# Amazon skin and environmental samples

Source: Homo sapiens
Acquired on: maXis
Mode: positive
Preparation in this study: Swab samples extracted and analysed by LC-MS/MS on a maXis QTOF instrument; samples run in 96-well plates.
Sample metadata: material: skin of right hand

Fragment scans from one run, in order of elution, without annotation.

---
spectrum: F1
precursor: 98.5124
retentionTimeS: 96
moz: [82.9953,87.0072,97.0111]
int: [100,82,51]

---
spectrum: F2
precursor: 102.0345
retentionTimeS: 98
moz: [79.0179,88.0233,89.0571,97.0287,100.0340]
int: [69,100,17,27,42]

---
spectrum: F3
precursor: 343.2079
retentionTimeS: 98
moz: [151.1152,156.1418,179.0840,181.0840,183.0993,184.1025,187.9955,202.0015,221.1069,244.0603,282.0542,301.0393,307.1384,341.2655]
int: [5,5,4,8,100,15,6,4,5,4,4,4,4,13]

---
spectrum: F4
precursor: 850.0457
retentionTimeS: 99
moz: [203.0483,381.6652,428.0762,431.9490,483.1568,522.2267,555.1119,572.8776,675.9783,752.9074,785.6475,807.9913,808.1062,850.0485]
int: [23,26,27,25,27,24,28,28,26,24,24,100,27,61]

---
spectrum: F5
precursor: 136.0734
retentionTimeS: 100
moz: [118.9614,127.0186]
int: [100,100]

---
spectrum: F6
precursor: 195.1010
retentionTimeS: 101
moz: [100.0380,114.0903,135.0763,136.0716,147.9960,149.9697,151.0345,152.9634,172.9781,177.1101,181.0554,195.0993]
int: [58,26,43,44,34,61,43,44,26,33,77,100]

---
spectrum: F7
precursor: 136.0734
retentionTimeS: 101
moz: [94.0113,109.0695,124.0517,124.0716,136.0754]
int: [21,18,8,25,100]

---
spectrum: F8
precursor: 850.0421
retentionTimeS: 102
moz: [183.0430,194.0012,253.0172,263.9056,319.9314,427.0483,440.9386,559.1236,612.9092,652.8851,673.2280,808.0038,808.9970,850.0402]
int: [24,19,17,19,17,17,18,18,19,18,17,100,23,23]

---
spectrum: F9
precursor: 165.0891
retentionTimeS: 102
moz: [84.9628,87.0461,112.0861,120.0844,123.0804,124.0870,131.0199,133.0621,137.0950,140.9851,147.9742,148.0806,150.9807,165.0903]
int: [35,53,55,58,36,41,63,54,84,59,56,50,56,100]

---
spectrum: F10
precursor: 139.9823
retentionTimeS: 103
moz: [79.0180,93.0357,95.0551,97.0678,97.9571,97.9925,98.9572,98.9849,113.1029,116.9706,121.9693,123.0794,126.9610,139.9829]
int: [11,17,13,12,8,12,11,12,12,15,10,14,13,100]

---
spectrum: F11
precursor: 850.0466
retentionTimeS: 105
moz: [183.1001,208.0618,249.8963,348.9724,390.1200,398.8739,505.1636,518.5396,584.0035,653.2207,807.9960,809.0113,830.5203,850.0451]
int: [25,22,26,24,22,22,26,22,26,22,100,45,24,63]

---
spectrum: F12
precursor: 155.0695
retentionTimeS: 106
moz: [93.0711,94.0634,95.0490,102.0664,109.1009,113.9630,122.9030,128.9867,132.0436,137.0202,137.0983,139.0491,139.0749,155.0677]
int: [44,53,54,44,48,52,44,50,43,58,74,55,53,100]

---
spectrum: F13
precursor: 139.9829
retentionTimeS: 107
moz: [80.9471,81.0687,96.0774,97.0659,98.8980,98.9564,98.9870,99.0819,120.9778,122.9758,123.0845,126.9641,130.0569,139.9820]
int: [24,23,24,23,25,28,22,23,22,25,44,59,20,100]

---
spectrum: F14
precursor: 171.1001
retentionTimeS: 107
moz: [95.0493,99.0443,102.0865,110.0643,125.9901,127.0747,132.0081,135.0833,140.0567,142.0921,147.9428,153.0909,159.0267,171.0977]
int: [20,22,27,24,26,19,24,27,26,22,23,25,29,100]

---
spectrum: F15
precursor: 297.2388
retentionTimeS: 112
moz: [95.0880,112.0860,117.0910,125.1012,168.0767,183.1021,239.0866,239.1992,240.2372,246.0300,251.1863,257.2473,262.1870,297.2372]
int: [18,24,18,24,17,30,20,19,17,18,18,100,18,27]

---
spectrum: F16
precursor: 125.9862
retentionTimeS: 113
moz: [84.9618,99.0819,107.0855,109.0301,119.0633,123.9455]
int: [100,89,78,72,59,58]

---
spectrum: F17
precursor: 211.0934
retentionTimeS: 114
moz: [84.9628,111.0802,130.0851,148.0468,151.1005,155.0729,155.1051,161.0688,166.1160,169.0912,185.9946,193.1024,195.0188,195.0953]
int: [96,95,73,77,72,78,73,76,80,71,100,70,86,89]

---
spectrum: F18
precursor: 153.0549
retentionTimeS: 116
moz: [91.0568,93.0366,94.0383,107.0875,113.0267,113.9756,122.0230,122.1240,125.0624,126.0659,135.0832,136.0902,141.9783,153.0563]
int: [28,35,34,30,33,19,23,14,70,26,22,30,22,100]

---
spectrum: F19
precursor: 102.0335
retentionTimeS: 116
moz: [79.0187,79.0516,79.9734,83.0880,84.9599,85.0966,88.0238,91.0298,97.0306]
int: [43,11,14,40,58,17,100,64,47]

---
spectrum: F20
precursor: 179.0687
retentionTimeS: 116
moz: [100.9847,119.1002,123.0441,132.0984,139.9696,141.9570,159.9706,161.0764,162.1024,162.9920,166.9806,167.0526,168.0742,179.0706]
int: [89,90,79,80,92,69,93,87,100,99,80,89,68,77]

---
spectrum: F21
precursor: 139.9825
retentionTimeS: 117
moz: [84.9591,95.0880,97.0651,98.9562,111.0466,113.0944,116.9664,121.0302,121.9737,123.0813,123.1345,125.9655,136.9961,139.9835]
int: [12,9,11,10,9,10,11,12,13,13,7,11,18,100]

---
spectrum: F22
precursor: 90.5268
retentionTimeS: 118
moz: [79.0198,79.5189,88.0226,90.5264]
int: [50,53,52,100]

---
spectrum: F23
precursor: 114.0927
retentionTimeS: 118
moz: [79.0551,85.0655,114.0923]
int: [9,7,100]

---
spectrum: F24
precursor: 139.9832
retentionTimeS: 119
moz: [82.0312,95.0493,97.0639,97.9571,99.9545,112.9528,116.9660,117.9661,121.9722,122.9757,123.0440,123.0772,126.9648,139.9836]
int: [40,42,64,31,51,35,45,40,48,54,40,36,57,100]

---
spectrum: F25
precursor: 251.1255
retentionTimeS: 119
moz: [100.0758,107.0484,139.0772,172.0485,192.1008,193.1189,197.0424,198.1378,208.0589,230.0430,235.1355,240.1318,241.0569,251.1233]
int: [50,45,47,40,36,40,46,41,35,65,40,57,40,100]

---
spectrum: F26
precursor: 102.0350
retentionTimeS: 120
moz: [79.0180,82.0166,84.8822,88.0256,91.0018,92.0231,97.0306]
int: [100,45,37,48,34,43,99]

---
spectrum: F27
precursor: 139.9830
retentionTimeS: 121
moz: [95.0513,95.0839,95.9761,97.0651,98.9532,112.0756,112.9507,113.9629,116.9658,117.9635,121.0281,121.9732,138.0547,139.9834]
int: [23,20,20,21,14,25,15,16,47,19,15,20,26,100]

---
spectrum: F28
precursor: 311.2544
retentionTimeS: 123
moz: [83.0859,144.1016,169.1301,181.0849,199.0989,206.0480,211.2397,235.0178,247.2291,271.2650,275.2183,292.9994,299.0398,311.2545]
int: [13,13,12,12,14,12,14,12,12,12,13,13,12,100]

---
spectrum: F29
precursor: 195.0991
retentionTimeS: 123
moz: [89.0627,105.0341,109.0696,112.0777,117.0416,117.0588,121.0697,151.0468,155.0284,164.1006,170.9707,173.1403,184.0288,195.0955]
int: [34,37,30,33,29,37,46,37,32,33,33,45,30,100]

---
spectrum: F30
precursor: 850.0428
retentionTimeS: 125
moz: [219.0276,227.9341,344.1832,427.0359,537.0405,610.5096,656.0842,675.2102,675.9848,693.4170,700.0814,750.4923,807.9982,850.0432]
int: [29,28,26,36,29,27,30,27,36,29,26,32,100,69]

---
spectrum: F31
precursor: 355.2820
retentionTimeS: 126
moz: [95.0880,111.0822,181.0901,215.0561,266.0251,277.0878,289.0515,291.0796,291.7957,308.0551,312.3373,338.1281,353.2038,355.2804]
int: [16,20,19,14,15,15,15,16,18,20,20,16,14,100]

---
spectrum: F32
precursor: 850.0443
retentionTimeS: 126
moz: [248.9166,308.0482,357.0551,378.9858,395.0829,402.9058,456.9615,541.9720,550.0410,675.9818,808.0014,808.9801,809.0289,850.0407]
int: [34,25,25,25,27,33,25,28,32,38,100,39,42,64]

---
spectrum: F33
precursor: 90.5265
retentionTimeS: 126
moz: [79.0180,88.0232]
int: [48,100]

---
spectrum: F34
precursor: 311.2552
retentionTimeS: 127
moz: [85.1011,99.0838,111.0445,111.1178,131.1086,137.0612,181.0847,196.1280,232.0615,247.9045,252.1293,252.8906,291.1610,311.2512]
int: [20,23,29,18,18,18,30,19,21,18,19,20,20,100]

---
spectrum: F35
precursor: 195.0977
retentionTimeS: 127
moz: [99.0779,109.0446,119.0872,135.1224,136.0751,152.0574,154.0397,154.9812,159.0591,159.1043,164.0444,178.1141,186.1247,195.1012]
int: [47,71,58,51,47,50,53,49,61,51,58,49,53,100]

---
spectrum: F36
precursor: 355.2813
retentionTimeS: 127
moz: [141.0701,183.1048,189.0845,196.0974,197.0814,210.0652,248.1206,284.0742,285.1776,297.2580,307.0232,319.1089,340.2040,355.2795]
int: [17,17,21,20,15,19,16,16,21,17,16,16,19,100]

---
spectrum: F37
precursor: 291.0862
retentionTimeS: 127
moz: [123.0437,139.0382,140.0495,142.0635,147.0445,189.0572,202.1144,208.0703,238.1427,239.1131,249.0703,268.2054,271.2549,275.0300]
int: [100,69,72,52,57,53,56,53,68,66,54,52,58,60]

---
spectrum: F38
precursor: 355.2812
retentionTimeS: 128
moz: [131.0630,167.0704,178.9801,184.1042,194.1507,195.1048,237.1252,253.2859,257.0427,268.9971,295.0273,303.1791,315.1650,355.2822]
int: [28,28,25,26,24,26,29,25,40,39,25,28,25,100]

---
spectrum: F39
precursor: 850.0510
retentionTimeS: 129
moz: [228.9062,266.1614,492.9988,515.0187,523.4490,573.4815,668.9481,675.9725,715.1210,729.8801,807.9986,808.9958,809.0496,850.0460]
int: [26,29,27,27,25,29,25,27,40,30,100,42,31,60]

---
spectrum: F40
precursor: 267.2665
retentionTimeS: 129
moz: [83.0877,85.1025,95.0863,109.1030,111.1181,113.1345,117.0738,155.0876,179.1717,184.9576,186.1125,207.2108,209.0791,237.0823]
int: [68,55,54,55,62,99,66,58,58,55,100,66,63,71]

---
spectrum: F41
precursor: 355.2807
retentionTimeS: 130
moz: [150.0953,160.0535,165.0977,181.0794,194.9799,215.0532,295.2972,318.0941,322.1632,327.2249,332.2138,342.7094,351.2338,355.2815]
int: [13,12,13,12,13,13,11,12,11,12,13,13,11,100]

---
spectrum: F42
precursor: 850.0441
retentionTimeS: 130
moz: [245.9333,369.1085,471.9653,481.0350,505.1722,509.6683,561.5234,563.9777,631.1848,632.1592,676.0421,792.4486,808.0006,850.0401]
int: [23,24,24,22,22,26,22,48,21,21,24,22,100,40]

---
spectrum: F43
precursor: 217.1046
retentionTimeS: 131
moz: [101.0646,107.0484,109.0674,144.0813,158.0826,163.0790,165.0927,172.0928,174.9998,176.9328,178.0187,183.1022,191.1349,217.1068]
int: [72,50,47,57,64,62,48,47,58,80,65,49,63,100]

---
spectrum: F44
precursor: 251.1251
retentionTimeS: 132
moz: [105.0727,137.0683,147.0446,149.1348,161.0587,193.0818,206.0849,206.1192,210.1084,211.0576,232.1040,235.1121,245.0457,251.1227]
int: [39,42,43,33,37,92,52,35,35,28,27,30,43,100]

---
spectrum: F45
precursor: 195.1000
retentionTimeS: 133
moz: [97.9925,109.9611,126.0414,133.1034,134.0638,135.0762,152.9659,155.0704,170.9758,171.9546,172.9806,173.9573,174.1330,195.0976]
int: [43,54,62,48,46,45,47,43,55,45,42,49,47,100]

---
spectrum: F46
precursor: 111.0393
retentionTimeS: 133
moz: [77.9999,79.0182,87.0053,88.0282,89.9202,90.0107,99.0121,100.1275]
int: [18,47,100,49,40,45,43,14]

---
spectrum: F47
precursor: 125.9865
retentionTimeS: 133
moz: [81.0687,83.0496,84.9607,97.0698,99.9127,107.0852,113.0373]
int: [73,46,100,72,67,59,63]

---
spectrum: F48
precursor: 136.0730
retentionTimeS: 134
moz: [97.9531,133.9786,136.0711]
int: [6,64,100]

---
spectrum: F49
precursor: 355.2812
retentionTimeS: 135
moz: [139.0068,139.0983,169.1324,179.0732,191.0056,200.0986,205.0871,247.1476,266.1905,281.9871,283.0664,288.0620,299.0876,355.2823]
int: [16,16,14,22,16,15,15,23,15,16,17,18,19,100]

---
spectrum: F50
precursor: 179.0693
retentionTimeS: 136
moz: [81.0686,91.0548,97.0266,116.9813,137.0752,139.9624,141.0913,143.1104,155.9901,161.1091,177.0888,179.0659]
int: [63,49,63,63,49,61,53,71,93,52,54,100]

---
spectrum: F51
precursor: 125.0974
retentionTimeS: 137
moz: [84.9646,90.0221,106.9949,107.0853,108.0876]
int: [68,100,67,53,76]

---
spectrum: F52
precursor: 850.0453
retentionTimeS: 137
moz: [289.9411,297.0935,320.9120,365.1090,382.9010,388.0688,478.1008,550.1670,666.0566,698.1890,807.9972,808.9988,809.1516,850.0532]
int: [19,22,20,21,28,20,26,21,21,19,100,26,25,46]

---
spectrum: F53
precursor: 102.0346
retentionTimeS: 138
moz: [79.0196,88.0221,92.0135,97.0228,102.0323]
int: [65,100,12,26,41]

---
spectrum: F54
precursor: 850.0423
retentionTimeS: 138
moz: [97.0306,235.0879,250.0504,371.9022,523.9681,564.5618,583.9548,629.9073,675.9675,696.9765,701.2027,807.9965,809.0237,850.0444]
int: [36,32,44,43,36,40,34,32,39,33,32,100,45,37]

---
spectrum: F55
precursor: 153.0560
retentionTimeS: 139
moz: [82.0238,93.0366,100.0360,109.1028,111.0781,121.9945,122.0230,124.0916,125.0568,126.0637,127.0410,129.8620,139.1265,153.0556]
int: [21,25,23,20,9,26,29,22,23,25,25,3,26,100]

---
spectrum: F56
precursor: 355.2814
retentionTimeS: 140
moz: [141.0866,161.0158,166.9780,171.1070,177.1286,195.0965,204.1176,225.0947,237.1559,270.1364,294.1949,295.1144,295.2050,355.2821]
int: [31,33,31,42,33,37,38,37,42,39,45,34,38,100]

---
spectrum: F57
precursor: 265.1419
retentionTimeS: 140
moz: [97.1031,112.0797,129.0611,145.0625,149.1057,160.9931,176.0956,189.0600,193.0882,212.1507,217.9551,223.0978,230.1546,255.0578]
int: [75,73,88,78,93,80,79,93,77,74,84,100,96,75]

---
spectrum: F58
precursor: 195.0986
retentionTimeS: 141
moz: [82.0255,85.0306,85.0636,99.0877,124.0450,140.0918,151.0759,152.9633,153.0592,162.0618,169.0859,177.0586,177.0923,195.1020]
int: [70,77,66,74,64,65,69,68,70,74,70,65,67,100]

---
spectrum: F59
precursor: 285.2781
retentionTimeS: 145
moz: [95.0860,101.0606,103.0791,107.0854,115.0925,149.1323,159.1143,176.0559,224.1561,242.1414,249.1487,251.0949,264.0929,283.1543]
int: [64,62,72,63,84,76,63,64,66,70,95,65,64,100]

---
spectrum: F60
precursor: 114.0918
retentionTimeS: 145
moz: [97.1011,114.0939]
int: [14,100]

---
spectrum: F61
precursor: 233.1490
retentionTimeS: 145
moz: [95.0841,98.9809,99.0225,109.1027,155.1149,161.0056,172.0995,173.1087,179.0705,184.0745,211.0531,219.1482,222.0848,233.1522]
int: [21,20,26,22,23,21,35,25,24,25,48,24,26,100]

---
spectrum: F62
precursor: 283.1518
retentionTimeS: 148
moz: [89.0571,93.0730,103.0751,123.0470,133.0874,145.1008,177.1122,222.1249,225.1118,227.0616,261.0745,264.2514,265.1331,283.1542]
int: [19,15,15,31,44,15,27,15,30,16,15,15,30,100]

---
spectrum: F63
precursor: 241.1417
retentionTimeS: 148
moz: [125.0635,154.0571,166.0878,177.0175,177.0889,181.0474,181.1260,183.0645,185.0766,191.0717,193.1328,207.1387,222.1071,241.1399]
int: [33,25,37,30,25,31,30,26,25,25,29,29,28,100]

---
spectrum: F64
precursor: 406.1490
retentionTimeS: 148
moz: [83.0895,123.0441,138.0686,151.0381,153.0569,167.0680,177.0704,179.0733,192.0981,203.0567,223.0897,274.1275,303.0865,304.0922]
int: [29,28,31,65,27,29,28,26,39,26,35,26,100,32]

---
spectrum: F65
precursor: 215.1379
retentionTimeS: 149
moz: [111.0434,125.0634,155.1092,160.9981,167.0731,174.9998,179.1067,192.0347,195.0798,197.9755,198.1558,199.0968,203.0935,215.1387]
int: [16,15,36,16,20,14,14,24,14,14,16,15,15,100]

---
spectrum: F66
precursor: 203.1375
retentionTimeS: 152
moz: [83.0496,95.0842,99.0819,100.0420,139.1195,142.0920,153.0913,165.0773,171.1019,172.0954,181.0647,184.0665,186.1356,203.1398]
int: [18,20,22,22,24,21,23,21,20,20,23,19,21,100]

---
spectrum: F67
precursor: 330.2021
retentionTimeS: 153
moz: [95.0880,98.0673,158.1079,165.1310,167.0716,183.2017,186.1085,201.1180,265.1894,293.1728,296.1688,312.1904,315.0946,330.2014]
int: [28,25,24,25,46,27,25,26,22,22,23,36,24,100]

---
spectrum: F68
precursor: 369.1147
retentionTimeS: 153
moz: [89.0626,118.9483,133.0983,137.0589,167.0697,172.1005,183.0268,191.1428,209.0741,211.0835,342.2495,367.0907,367.2056,369.1146]
int: [14,13,21,27,12,13,15,19,18,13,12,12,22,100]

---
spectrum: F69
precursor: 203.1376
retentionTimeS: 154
moz: [85.0379,93.0691,97.0658,114.1263,125.0937,142.1240,143.1108,151.0784,167.1039,182.0920,185.1214,187.0986,194.0593,203.1400]
int: [15,12,13,13,12,21,20,19,13,15,23,19,14,100]

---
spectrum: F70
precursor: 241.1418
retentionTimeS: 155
moz: [101.0606,109.0715,112.0860,117.0458,127.0775,137.0589,153.0617,153.0863,159.0942,178.0504,181.0525,204.0976,223.0658,241.1416]
int: [14,14,15,14,20,14,15,14,16,14,35,14,14,100]

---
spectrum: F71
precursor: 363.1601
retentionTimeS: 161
moz: [109.0674,167.0707,168.0741,169.0762,179.0589,181.0820,191.0690,216.0982,273.2000,305.1576,314.0952,336.1642,345.1242,363.1600]
int: [8,29,11,9,9,9,9,9,10,10,10,9,16,100]

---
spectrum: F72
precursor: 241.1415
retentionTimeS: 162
moz: [88.1158,99.0798,105.0686,127.0715,147.0831,149.0597,158.9764,172.0997,193.0608,207.1412,213.0782,225.1453,230.0519,241.1423]
int: [16,14,14,15,16,14,15,24,14,29,15,17,13,100]

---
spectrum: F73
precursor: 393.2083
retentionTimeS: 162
moz: [86.0953,151.1004,189.0517,209.0816,213.0986,217.0490,281.1343,308.1458,331.0950,332.0579,354.1609,390.7245,391.2219,393.2075]
int: [6,6,7,10,6,6,8,6,6,6,8,6,7,100]

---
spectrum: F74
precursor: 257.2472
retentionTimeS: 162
moz: [89.0607,95.0867,97.0687,103.0831,111.0466,111.0801,137.0620,141.0875,177.0941,180.1362,203.1118,215.2077,235.9602,257.2449]
int: [29,52,22,22,24,32,54,28,21,23,37,31,29,100]

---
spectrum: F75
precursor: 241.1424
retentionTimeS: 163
moz: [95.0537,99.0475,113.1007,127.0835,129.0928,156.9600,160.0058,162.0694,183.1075,196.1726,197.1233,209.0762,223.1268,241.1411]
int: [17,21,17,16,17,17,17,17,24,18,22,19,22,100]

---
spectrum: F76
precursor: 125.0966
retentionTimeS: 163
moz: [83.0514,84.9573,91.0530,95.0512,102.9701,107.0868,125.0979]
int: [10,12,10,8,6,24,100]

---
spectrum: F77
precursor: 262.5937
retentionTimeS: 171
moz: [133.0655,158.9973,167.1100,168.0406,172.1084,181.1203,191.1080,209.1176,209.1565,227.0755,245.1401,251.0861,252.0872,260.1085]
int: [34,78,44,35,44,80,75,53,42,52,60,100,52,39]

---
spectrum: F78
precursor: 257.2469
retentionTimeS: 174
moz: [89.0598,95.0493,111.0789,127.0761,153.0864,157.1220,169.0499,196.1003,200.0397,221.1575,239.0948,241.0847,241.1434,257.2434]
int: [40,24,38,36,27,25,25,28,27,24,25,30,24,100]

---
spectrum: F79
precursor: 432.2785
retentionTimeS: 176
moz: [137.0636,165.0568,239.0934,249.1137,299.1790,305.1346,309.0330,345.1722,398.3338,414.2860,416.6809,430.2270,430.2613,432.2738]
int: [49,57,50,53,50,50,54,53,56,62,50,54,56,100]

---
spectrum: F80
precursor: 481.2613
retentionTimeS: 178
moz: [137.0621,145.0480,181.0491,239.0867,239.1312,251.1249,265.1406,267.1546,279.1200,283.1523,285.1133,297.1118,313.0895,481.2610]
int: [22,6,13,5,6,8,7,15,5,7,12,7,6,100]

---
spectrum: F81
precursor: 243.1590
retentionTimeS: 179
moz: [101.0585,125.0979,149.0995,153.0887,168.0663,171.0848,181.0480,183.0641,193.0829,207.1417,208.1373,209.1153,226.1516,243.1571]
int: [55,100,42,68,46,43,60,68,51,45,57,56,60,56]

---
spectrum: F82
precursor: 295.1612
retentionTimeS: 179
moz: [83.0532,95.0531,139.0496,149.0958,157.1268,177.0676,180.1401,209.1164,215.0735,215.0998,231.0540,269.9042,282.9794,295.1611]
int: [26,28,33,24,28,32,24,26,26,26,25,26,31,100]

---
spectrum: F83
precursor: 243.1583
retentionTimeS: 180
moz: [101.0585,137.0589,143.0390,167.1096,179.0785,181.0502,181.0847,185.0724,189.0735,207.1398,209.1498,222.0701,224.1143,225.1165]
int: [62,46,48,97,49,57,75,49,56,100,52,49,53,73]

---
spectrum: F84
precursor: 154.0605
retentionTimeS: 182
moz: [95.0864,109.1012,110.1101,110.8749,111.0487,111.0784,113.0605,113.9600,125.1012,127.0330,134.0224,137.0985,139.0397,154.0614]
int: [35,93,42,35,54,37,37,38,49,82,33,35,100,44]

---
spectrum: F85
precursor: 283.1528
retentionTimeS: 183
moz: [95.0512,101.0626,110.0621,121.0455,125.0968,131.0540,161.0688,177.0994,204.1175,205.0872,225.1111,264.1307,265.1446,283.1496]
int: [22,25,30,22,21,21,22,25,22,26,31,32,33,100]

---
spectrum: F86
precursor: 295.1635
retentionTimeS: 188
moz: [95.0853,124.0761,126.0570,126.0916,133.0843,136.0879,139.0499,166.0776,171.0798,181.1009,211.0760,237.0980,277.1740,295.1619]
int: [16,28,14,12,12,12,33,12,15,15,15,15,13,100]

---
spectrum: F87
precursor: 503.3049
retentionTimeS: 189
moz: [89.0633,133.0913,163.1088,187.1079,192.0706,193.1052,209.1548,263.1241,265.1006,265.1362,267.1543,280.1343,501.1714,503.3123]
int: [35,52,39,34,34,36,42,35,41,33,96,37,56,100]

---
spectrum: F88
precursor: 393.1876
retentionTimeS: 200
moz: [99.0443,111.0404,137.0598,167.0717,168.0741,224.0014,241.0878,255.1594,269.1081,285.1643,359.2090,377.3236,391.1987,393.1875]
int: [15,15,26,99,23,15,17,17,17,15,16,25,36,100]

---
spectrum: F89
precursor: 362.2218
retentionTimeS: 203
moz: [89.0601,124.0803,133.0853,137.0594,147.0445,155.1021,161.0599,162.0664,163.0720,177.1158,181.0497,199.1289,269.1254,332.1666]
int: [100,35,75,35,37,55,44,43,40,75,45,54,38,36]

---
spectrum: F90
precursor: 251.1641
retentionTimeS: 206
moz: [99.0436,101.0617,105.0707,107.0870,121.1002,125.0790,150.0539,171.0694,182.0947,189.1720,218.1048,233.1176,233.1531,251.1622]
int: [16,12,9,17,9,10,11,11,10,9,11,10,13,100]

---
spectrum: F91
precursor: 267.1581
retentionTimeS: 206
moz: [99.0462,111.0592,121.0630,129.1063,167.1106,171.0875,183.0994,191.1051,209.1185,223.1334,231.1364,232.1433,249.1487,267.1563]
int: [13,8,15,9,12,10,9,10,21,9,15,13,20,100]
